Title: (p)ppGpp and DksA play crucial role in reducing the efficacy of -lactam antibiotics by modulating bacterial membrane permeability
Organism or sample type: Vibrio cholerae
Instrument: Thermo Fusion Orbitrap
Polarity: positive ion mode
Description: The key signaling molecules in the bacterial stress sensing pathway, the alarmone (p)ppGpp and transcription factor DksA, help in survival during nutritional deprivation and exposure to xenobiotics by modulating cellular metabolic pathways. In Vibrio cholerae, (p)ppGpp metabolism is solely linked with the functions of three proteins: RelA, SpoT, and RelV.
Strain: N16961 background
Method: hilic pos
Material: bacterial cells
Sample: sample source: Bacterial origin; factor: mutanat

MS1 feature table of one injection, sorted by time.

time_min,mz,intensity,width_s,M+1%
5.92,354.079,1.9e4,7,-
5.92,191.103,1.7e4,14,-
5.92,516.297,1.5e4,7,-
5.92,216.087,1.0e4,7,-
5.92,445.120,9.1e3,27,-
5.92,134.081,5.5e3,9,-
5.92,487.219,5.3e3,12,-
5.95,259.092,6.0e4,7,-
5.95,757.439,4.9e4,9,35
5.95,139.098,4.7e4,7,-
5.95,251.967,4.0e4,7,-
5.95,335.004,3.4e4,7,-
5.95,348.177,2.7e4,11,-
5.95,886.044,1.7e4,7,-
5.95,224.128,1.6e4,12,-
5.95,299.100,1.6e4,12,-
5.95,849.092,1.3e4,7,-
5.95,832.116,1.2e4,7,-
5.95,337.056,1.1e4,9,-
5.95,373.208,1.1e4,9,-
5.95,227.139,9.9e3,11,-
5.95,389.203,8.8e3,9,-
5.95,276.253,6.3e3,89,-
5.95,405.198,6.1e3,7,-
5.98,355.011,7.1e4,9,-
5.98,344.091,4.9e4,7,-
5.98,318.166,4.9e4,11,-
5.98,923.211,4.6e4,11,-
5.98,357.008,3.5e4,9,-
5.98,359.007,2.5e4,9,-
5.98,844.034,2.3e4,7,-
5.98,418.164,2.2e4,7,-
5.98,376.102,2.0e4,11,-
5.98,423.235,1.1e4,11,-
5.98,256.069,1.1e4,11,-
5.98,392.985,1.0e4,7,-
5.98,215.139,9.4e3,14,-
5.98,386.132,6.4e3,7,-
5.98,446.225,5.3e3,7,-
5.98,701.410,5.3e3,23,-
5.98,199.192,5.1e3,18,-
6.01,806.079,4.9e4,7,25
6.01,924.213,4.8e4,11,-
6.01,404.149,3.1e4,7,-
6.01,201.016,1.9e4,9,-
6.01,790.105,1.6e4,7,-
6.01,358.197,1.6e4,12,-
6.01,375.187,1.6e4,16,-
6.01,334.161,1.4e4,14,-
6.01,356.122,1.0e4,12,-
6.01,278.117,9.4e3,7,-
6.01,203.139,7.9e3,11,-
6.01,78.956,6.3e3,27,-
6.04,189.123,6.4e4,21,-
6.04,635.991,5.7e4,7,-
6.04,349.118,4.5e4,7,-
6.04,380.112,4.4e4,5,-
6.04,359.265,3.9e4,11,-
6.04,193.118,3.8e4,7,-
6.04,220.082,3.3e4,9,-
6.04,288.155,1.4e4,12,-
6.04,361.172,9.2e3,11,-
6.04,766.103,8.5e3,14,-
6.04,175.133,8.3e3,23,-
6.04,201.123,7.1e3,27,-
6.04,178.036,6.3e3,71,-
6.07,500.058,4.5e4,9,-
6.07,285.085,3.8e4,7,-
6.07,313.091,2.8e4,7,-
6.07,614.387,2.2e4,9,-
6.07,194.147,1.2e4,90,-
6.07,274.140,9.4e3,11,-
6.07,286.080,9.1e3,11,-
6.07,227.103,8.5e3,11,-
6.07,413.143,6.0e3,11,-
6.09,187.108,6.8e4,7,-
6.09,457.112,5.1e4,9,-
6.09,131.034,4.4e4,7,-
6.09,148.082,4.3e4,5,-
6.09,375.115,3.5e4,7,-
6.09,712.244,3.2e4,9,26
6.09,194.102,2.2e4,25,-
6.09,361.058,2.2e4,5,-
6.09,286.032,2.1e4,7,-
6.09,398.204,2.1e4,9,-
6.09,670.254,1.8e4,7,-
6.09,641.207,1.6e4,7,-
6.09,226.082,1.5e4,7,-
6.09,290.135,1.2e4,9,-
6.09,331.161,1.2e4,7,-
6.09,558.063,1.1e4,7,-
6.09,138.055,9.1e3,18,-
6.09,208.133,7.9e3,37,-
6.09,115.075,5.4e3,23,-
6.12,287.064,6.8e4,7,-
6.12,157.061,6.4e4,16,-
6.12,231.098,5.7e4,7,-
6.12,566.089,5.5e4,7,-
6.12,200.997,5.4e4,7,-
6.12,576.074,4.2e4,9,-
6.12,253.130,3.5e4,12,-
6.12,501.029,3.5e4,7,-
6.12,172.956,3.4e4,16,-
6.12,195.005,3.3e4,11,-
6.12,215.011,2.7e4,9,-
6.12,300.138,2.6e4,9,-
6.12,154.977,2.5e4,18,-
6.12,318.148,2.5e4,11,-
6.12,306.075,2.4e4,9,-
6.12,344.182,2.4e4,9,-
6.12,315.109,2.3e4,16,-
6.12,714.858,2.1e4,5,91
6.12,284.134,2.1e4,9,-
6.12,384.188,1.6e4,12,-
6.12,264.138,1.5e4,7,-
6.12,162.112,1.4e4,12,-
6.12,285.098,1.2e4,16,-
6.12,476.188,1.2e4,7,-
6.12,304.150,1.2e4,23,-
6.12,316.150,7.0e3,9,-
6.12,144.066,6.2e3,14,-
6.15,584.089,6.4e4,7,-
6.15,162.076,5.0e4,9,-
6.15,276.119,4.9e4,5,-
6.15,331.180,3.6e4,9,-
6.15,405.010,3.6e4,19,-
6.15,922.389,3.5e4,5,-
6.15,466.113,3.4e4,7,-
6.15,707.222,2.8e4,5,-
6.15,379.064,2.8e4,7,-
6.15,85.029,2.7e4,11,-
6.15,808.357,2.5e4,5,-
6.15,74.060,2.1e4,12,-
6.15,134.045,2.0e4,7,-
6.15,258.145,1.8e4,11,-
6.15,416.287,1.5e4,7,-
6.15,130.086,1.5e4,11,-
6.15,314.075,1.4e4,7,-
6.15,180.077,1.1e4,16,-
6.15,346.161,9.5e3,9,-
6.18,620.100,6.4e4,7,-
6.18,289.092,6.1e4,7,-
6.18,127.039,5.1e4,7,-
6.18,382.172,4.9e4,7,-
6.18,288.167,4.7e4,7,-
6.18,273.048,4.6e4,5,-
6.18,145.050,4.3e4,7,-
6.18,180.087,3.2e4,9,-
6.18,689.122,3.1e4,9,-
6.18,163.060,2.7e4,7,-
6.18,731.247,2.6e4,7,-
6.18,97.029,2.4e4,11,-
6.18,198.097,2.4e4,7,-
6.18,799.127,2.3e4,9,-
6.18,150.112,2.2e4,14,-
6.18,259.081,2.2e4,7,-
6.18,728.143,1.8e4,9,-
6.18,474.292,1.5e4,7,-
6.18,768.199,1.4e4,7,-
6.18,270.145,1.1e4,14,-
6.18,132.066,9.6e3,7,-
6.18,266.088,9.5e3,16,-
6.18,334.303,6.5e3,44,-
6.21,182.092,6.6e4,5,-
6.21,288.203,6.5e4,7,-
6.21,277.103,6.2e4,7,-
6.21,146.092,4.7e4,7,-
6.21,285.119,4.1e4,9,-
6.21,515.319,3.7e4,5,-
6.21,455.012,3.7e4,7,-
6.21,716.263,3.1e4,7,-
6.21,591.049,3.0e4,7,-
6.21,315.059,2.7e4,9,-
6.21,336.140,2.6e4,7,-
6.21,331.045,2.4e4,11,-
6.21,227.114,2.3e4,7,-
6.21,457.009,2.1e4,7,-
6.21,439.038,2.0e4,7,-
6.21,590.090,2.0e4,7,-
6.21,621.842,1.9e4,7,-
6.21,336.195,1.9e4,7,-
6.21,129.066,1.9e4,11,-
6.21,306.130,1.7e4,9,-
6.21,232.111,1.3e4,12,-
6.21,359.240,1.2e4,12,-
6.21,550.014,7.5e3,7,-
6.24,275.135,6.6e4,9,-
6.24,386.026,5.6e4,12,-
6.24,204.087,4.6e4,9,-
6.24,219.098,4.1e4,9,-
6.24,303.149,3.8e4,9,-
6.24,166.053,3.3e4,9,-
6.24,640.045,3.2e4,9,-
6.24,112.896,2.5e4,9,-
6.24,231.026,1.7e4,11,-
6.24,365.049,1.6e4,9,-
6.24,186.076,1.5e4,9,-
6.24,274.213,1.5e4,14,-
6.24,664.231,1.4e4,7,-
6.24,345.225,1.3e4,7,-
6.24,473.265,1.2e4,21,-
6.24,423.982,1.2e4,9,-
6.24,232.959,1.0e4,7,-
6.24,362.999,9.9e3,11,-
6.24,370.053,9.3e3,11,-
6.24,137.065,8.8e3,19,-
6.24,128.107,7.3e3,11,-
6.24,175.133,6.3e3,44,-
6.24,566.078,6.1e3,9,-
6.27,387.010,6.7e4,11,-
6.27,137.046,5.8e4,11,-
6.27,302.064,5.7e4,9,-
6.27,284.053,5.1e4,9,-
6.27,340.020,4.1e4,9,-
6.27,375.224,3.9e4,7,-
6.27,185.032,3.4e4,7,-
6.27,306.938,3.4e4,9,-
6.27,248.933,3.4e4,9,-
6.27,268.982,3.2e4,11,-
6.27,244.129,2.4e4,18,-
6.27,292.114,2.4e4,11,-
6.27,664.117,2.0e4,7,-
6.27,412.042,1.6e4,14,-
6.27,213.016,1.5e4,11,-
6.27,290.964,1.3e4,9,-
6.27,371.036,1.3e4,9,-
6.27,361.245,1.1e4,9,-
6.27,535.188,9.7e3,7,-
6.27,360.069,9.1e3,7,-
6.27,176.875,9.0e3,7,-
6.27,253.008,8.6e3,7,-
6.27,353.222,6.3e3,41,-
6.30,362.015,5.3e4,9,-
6.30,422.036,4.7e4,16,-
6.30,104.071,4.1e4,9,-
6.30,109.029,3.4e4,12,-
6.30,465.993,2.7e4,11,-
6.30,322.124,2.4e4,7,-
6.30,583.167,2.4e4,7,-
6.30,442.966,1.4e4,12,-
6.30,116.011,1.2e4,7,-
6.30,346.041,1.2e4,7,-
6.30,203.114,1.1e4,7,-
6.30,357.286,1.0e4,7,-
6.30,566.968,9.0e3,9,-
6.30,169.097,7.1e3,42,-
6.30,508.963,6.6e3,9,-
6.30,450.019,5.7e3,25,-
6.33,402.021,4.9e4,11,-
6.33,106.050,3.6e4,7,-
6.33,226.155,3.5e4,7,-
6.33,112.051,3.0e4,11,-
6.33,273.037,2.7e4,9,-
6.33,322.070,2.0e4,7,-
6.33,508.003,1.8e4,21,-
6.33,329.004,1.7e4,11,-
6.33,230.186,1.6e4,19,-
6.33,386.047,1.5e4,9,-
6.33,403.230,1.1e4,16,-
6.33,441.982,1.1e4,16,-
6.33,237.016,9.6e3,7,-
6.33,230.114,9.2e3,11,-
6.33,434.313,7.4e3,18,-
6.33,282.222,7.4e3,43,-
6.36,551.195,7.0e4,9,21
6.36,283.019,6.0e4,12,-
6.36,293.098,4.1e4,5,-
6.36,404.026,3.9e4,12,-
6.36,258.110,2.1e4,7,-
6.36,227.139,1.7e4,7,-
6.36,174.087,1.6e4,28,-
6.36,268.085,1.6e4,9,-
6.36,624.095,1.5e4,7,-
6.36,556.138,1.4e4,7,-
6.36,152.057,1.4e4,9,-
6.36,297.217,1.2e4,35,-
6.36,532.903,1.1e4,11,-
6.36,460.252,1.1e4,7,-
6.36,436.924,8.8e3,11,-
6.36,487.219,7.5e3,23,-
6.36,275.935,6.5e3,16,-
6.39,238.045,7.0e4,7,-
6.39,159.076,6.8e4,7,-
6.39,434.926,6.3e4,12,-
6.39,336.949,6.0e4,14,-
6.39,521.067,5.7e4,9,-
6.39,291.975,5.5e4,9,-
6.39,207.005,5.0e4,12,-
6.39,168.077,3.9e4,11,-
6.39,111.055,3.8e4,32,-
6.39,144.982,3.7e4,7,-
6.39,559.023,3.6e4,9,-
6.39,498.075,2.8e4,7,-
6.39,418.952,2.7e4,12,-
6.39,596.979,2.7e4,9,-
6.39,651.115,2.5e4,9,-
6.39,552.005,2.5e4,7,-
6.39,291.907,1.9e4,12,-
6.39,276.001,1.9e4,9,-
6.39,351.059,1.8e4,11,-
6.39,223.083,1.6e4,16,-
6.39,234.957,1.5e4,14,-
6.39,277.265,1.4e4,80,-
6.39,168.150,1.4e4,32,-
6.39,291.048,1.1e4,11,-
6.39,248.032,1.1e4,41,-
6.39,71.086,1.1e4,110,-
6.39,389.239,1.1e4,9,-
6.39,668.836,1.1e4,11,-
6.39,375.235,1.1e4,11,-
6.39,338.947,1.0e4,14,-
6.39,652.861,9.7e3,9,-
6.39,259.021,8.7e3,11,-
6.39,502.003,8.5e3,12,-
6.39,282.147,8.4e3,7,-
6.39,193.930,7.9e3,11,-
6.39,503.056,7.5e3,7,-
6.39,324.167,6.5e3,9,-
6.39,323.299,6.3e3,32,-
6.39,153.127,5.4e3,32,-
6.39,218.984,5.4e3,11,-
6.42,444.032,4.2e4,18,-
6.42,500.175,3.8e4,7,-
6.42,320.975,2.4e4,16,-
6.42,260.053,2.1e4,12,-
6.42,472.882,2.0e4,18,-
6.42,456.908,1.3e4,16,-
6.42,256.899,1.2e4,23,-
6.42,554.885,1.1e4,12,-
6.42,525.885,9.4e3,7,-
6.42,229.129,9.4e3,7,-
6.42,509.911,9.1e3,7,-
6.42,414.271,8.3e3,7,-
6.42,354.285,7.6e3,46,-
6.42,280.097,7.1e3,44,-
6.42,99.117,5.4e3,9,-
6.42,247.048,5.3e3,16,-
6.42,237.979,5.1e3,27,-
6.45,110.071,2.9e4,16,-
6.45,171.113,2.7e4,9,-
6.45,291.130,2.7e4,7,-
6.45,227.079,2.2e4,7,-
6.45,272.873,2.0e4,18,-
6.45,570.859,1.8e4,14,-
6.45,244.202,1.1e4,11,-
6.45,205.118,7.3e3,9,-
6.45,263.160,6.4e3,21,-
6.45,151.097,6.4e3,43,-
6.45,604.760,5.4e3,12,-
6.45,195.122,4.4e3,35,-
6.48,266.106,5.2e4,9,12
6.48,429.138,4.7e4,7,-
6.48,441.111,3.5e4,7,-
6.48,525.260,3.0e4,7,43
6.48,176.894,2.6e4,43,-
6.48,506.783,2.2e4,18,-
6.48,408.806,2.1e4,19,-
6.48,217.168,2.1e4,16,-
6.48,392.832,1.6e4,16,-
6.48,229.101,1.6e4,7,-
6.48,490.809,1.5e4,16,-
6.48,254.127,1.4e4,11,-
6.48,347.229,1.2e4,11,-
6.48,254.161,1.2e4,12,-
6.48,284.083,1.2e4,7,-
6.48,441.155,1.1e4,7,-
6.48,296.853,1.1e4,21,-
6.48,142.948,1.0e4,30,-
6.48,413.164,1.0e4,7,-
6.48,261.105,7.3e3,11,-
6.48,800.630,5.7e3,12,-
6.48,608.815,5.6e3,11,-
6.48,706.791,5.4e3,12,-
6.48,160.920,5.4e3,19,-
6.48,158.096,4.8e3,28,-
6.51,158.922,4.6e4,34,-
6.51,427.095,3.5e4,7,-
6.51,544.739,3.3e4,14,-
6.51,528.765,2.5e4,16,-
6.51,260.197,1.9e4,9,-
6.51,278.881,1.8e4,23,-
6.51,357.250,1.5e4,7,-
6.51,244.112,1.5e4,9,-
6.51,664.698,1.2e4,14,-
6.51,680.672,9.3e3,11,-
6.51,642.716,8.5e3,14,-
6.51,512.791,8.0e3,14,-
6.51,626.742,7.9e3,12,-
6.51,127.123,7.7e3,43,-
6.51,778.648,7.4e3,9,-
6.51,481.988,6.6e3,23,-
6.51,289.237,6.2e3,28,-
6.51,686.679,5.6e3,11,-
6.54,294.855,6.8e4,19,-
6.54,264.090,3.3e4,9,-
6.54,430.788,3.3e4,18,-
6.54,320.145,2.3e4,7,-
6.54,232.166,2.1e4,7,-
6.54,710.135,2.1e4,11,-
6.54,246.080,2.0e4,11,-
